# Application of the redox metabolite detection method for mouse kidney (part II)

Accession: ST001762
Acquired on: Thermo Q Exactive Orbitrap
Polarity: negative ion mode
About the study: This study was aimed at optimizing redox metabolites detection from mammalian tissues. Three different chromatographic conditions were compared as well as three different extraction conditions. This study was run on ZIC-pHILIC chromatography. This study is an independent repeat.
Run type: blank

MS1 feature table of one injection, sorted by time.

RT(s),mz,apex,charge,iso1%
658,234.158,3.6e4,-,-
658,187.098,3.6e4,-,-
658,213.143,3.4e4,-,-
658,277.145,2.9e4,-,-
658,382.856,2.8e4,-,-
658,412.849,2.6e4,-,-
658,239.104,2.5e4,-,-
658,72.993,2.4e4,-,-
658,153.092,2.4e4,-,-
661,213.186,4.1e4,-,-
661,99.009,4.0e4,-,-
661,143.035,3.0e4,-,-
661,454.831,2.8e4,-,-
661,372.882,2.7e4,-,-
661,306.859,2.7e4,-,-
661,312.879,2.7e4,-,-
661,248.927,2.7e4,-,-
661,284.268,2.6e4,-,-
661,200.174,2.6e4,-,-
661,326.871,2.5e4,-,-
663,207.139,3.0e4,-,-
663,332.876,2.6e4,-,-
663,265.164,2.5e4,-,-
663,223.076,2.4e4,-,-
665,157.051,4.4e4,-,-
665,293.891,4.0e4,-,-
665,220.147,3.8e4,-,-
665,237.871,3.7e4,-,-
665,322.873,3.4e4,-,-
665,137.024,3.4e4,-,-
665,169.135,3.1e4,-,-
665,223.134,3.0e4,-,-
665,442.834,2.8e4,-,-
665,322.863,2.7e4,-,-
665,206.937,2.5e4,-,-
665,172.929,2.4e4,-,-
667,128.997,4.1e4,-,-
667,72.970,4.0e4,-,-
667,94.977,3.9e4,-,-
667,256.902,3.2e4,-,-
